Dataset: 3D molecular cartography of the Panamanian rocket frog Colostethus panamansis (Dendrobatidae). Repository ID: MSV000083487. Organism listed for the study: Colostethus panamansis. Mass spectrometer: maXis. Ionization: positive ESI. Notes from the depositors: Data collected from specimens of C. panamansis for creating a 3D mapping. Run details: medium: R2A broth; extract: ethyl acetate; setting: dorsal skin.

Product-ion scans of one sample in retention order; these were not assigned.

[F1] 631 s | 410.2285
strong (>30%): 120.0980 166.1119 199.1369 219.1663
medium (5-30%): 102.0722 118.1025 173.1542 181.1256 220.1697 247.1410

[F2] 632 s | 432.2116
strong (>30%): 188.0978 267.1320
medium (5-30%): 142.0661 214.0744 241.1530 249.1220 333.1617 334.1620 387.2534 389.2469

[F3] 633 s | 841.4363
strong (>30%): 432.2373
medium (5-30%): 267.1353 433.2420
weak (<5%): 188.0984 189.0975 268.1402 333.1550 434.2467

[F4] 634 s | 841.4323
strong (>30%): 432.2394
medium (5-30%): 267.1344 433.2418
weak (<5%): 188.0942 241.1525 268.1362 333.1570 434.2430

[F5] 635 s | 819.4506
strong (>30%): 219.1644 293.1543
medium (5-30%): 102.0697 166.1099 167.1179 220.1688 245.1476 267.1426 294.1662 432.2391

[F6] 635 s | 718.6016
strong (>30%): 432.2393 577.6011 578.6079
medium (5-30%): 102.0759 135.1324 237.2586 267.1341 433.2348 454.2263 575.5860

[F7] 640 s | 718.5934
strong (>30%): 267.1297 432.2394 577.6055 578.6060
medium (5-30%): 188.0973 239.2734 241.1504 433.2348 437.2611 575.5926

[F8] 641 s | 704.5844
strong (>30%): 563.5880 564.5927
medium (5-30%): 233.2594 239.2685 294.3237 432.2380 565.5975
weak (<5%): 95.1001 166.1066 526.2676

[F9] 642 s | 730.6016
strong (>30%): 432.2400 589.6140 590.6072
medium (5-30%): 95.1000 164.0372 188.0961 267.1342 409.3461 591.6389 728.5416

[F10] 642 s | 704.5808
strong (>30%): 563.5897 564.5928
medium (5-30%): 109.1165 149.1550 163.1741 239.2723 267.1349 294.3227 432.2352
weak (<5%): 233.2616

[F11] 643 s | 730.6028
strong (>30%): 589.6096 590.6074
medium (5-30%): 95.1000 107.0958 121.1197 219.1695 267.1407 329.1344 432.2399 591.6171

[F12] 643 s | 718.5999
strong (>30%): 267.1349 577.6070 578.6083
medium (5-30%): 165.1925 219.1641 239.2743 432.2404 575.5916 576.5841 579.6153

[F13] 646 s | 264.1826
strong (>30%): 120.0980
medium (5-30%): 103.0699 108.0638 121.1003 134.1259 166.1125 176.1705 200.1539 220.2150 222.0914

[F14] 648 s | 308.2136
strong (>30%): 118.0820 120.0977
medium (5-30%): 107.1042 119.0831 121.1000 160.0992 166.1089 166.1373 204.0986 218.0796

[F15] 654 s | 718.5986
strong (>30%): 577.6047 578.6092
medium (5-30%): 95.1003 123.1358 233.2163 239.2707 308.3379 575.5909 576.6136 579.6216

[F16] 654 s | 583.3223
strong (>30%): 110.0923 116.0908 235.1429 247.1212 308.1289 313.2429 419.3302 537.3588 581.3538 581.4131

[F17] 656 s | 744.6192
strong (>30%): 603.6290 604.6302
medium (5-30%): 247.2695 265.2849 353.3113 353.3633 427.4895 578.6150 605.6282 741.6304

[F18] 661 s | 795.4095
strong (>30%): 97.1192 232.1814 301.1714 321.2883 351.1736 357.1989 509.2840 659.4169 706.4517 749.4398

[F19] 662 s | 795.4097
strong (>30%): 202.1418 219.2043 288.2323 306.1697 336.2070 451.3004 567.8563 638.2623 694.5983 705.4546

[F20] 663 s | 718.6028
strong (>30%): 577.6048 578.6104
medium (5-30%): 265.2934 266.2947 308.3410 575.5963 579.6143
weak (<5%): 149.1501 237.2559 239.2812

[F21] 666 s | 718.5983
strong (>30%): 577.6082 578.6069
medium (5-30%): 137.1530 308.3336 339.3330 575.5979 579.6135
weak (<5%): 237.2522 265.2940 418.3288

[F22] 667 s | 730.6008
strong (>30%): 589.6043 590.6093
medium (5-30%): 591.6085
weak (<5%): 135.1350 151.1721 165.1884 266.2881 305.1548 325.3244 592.7943

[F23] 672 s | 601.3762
strong (>30%): 312.2039
medium (5-30%): 142.0865 160.0915 186.0801 200.1135 313.2065 319.2746 330.2142
weak (<5%): 307.3118 599.2976

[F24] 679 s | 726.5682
strong (>30%): 589.6057
medium (5-30%): 123.1387 164.0299 265.2958 563.5804 564.5816 585.5717 586.5680 590.6124 683.5637

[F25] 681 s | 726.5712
strong (>30%): 164.0301 563.5875 585.5679 589.6010
medium (5-30%): 120.9834 164.9453 564.5884 586.5919 590.6095 683.5677

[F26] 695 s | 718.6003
strong (>30%): 577.6047 578.6081
medium (5-30%): 95.0993 239.2785 265.2889 308.3364 313.3170 575.5908 576.5931 579.6174

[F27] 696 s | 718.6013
strong (>30%): 577.6036 578.6062
medium (5-30%): 95.0997 137.1525 247.2793 265.2930 308.3378 575.5928 576.5971 579.6093

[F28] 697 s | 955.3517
strong (>30%): 554.0888
medium (5-30%): 147.1207 179.1497 206.9194 236.1802 359.2271 454.3060 458.1792 543.2363 748.5970

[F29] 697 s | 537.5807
strong (>30%): 282.3216
medium (5-30%): 241.2478 256.3007 281.3381 282.1062 283.3237 299.3477 300.3463 311.3470 461.3406

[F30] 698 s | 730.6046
strong (>30%): 589.6080 590.6134
medium (5-30%): 109.1179 120.9854 121.1179 164.0313 294.3228 325.3254 591.6130 593.5991
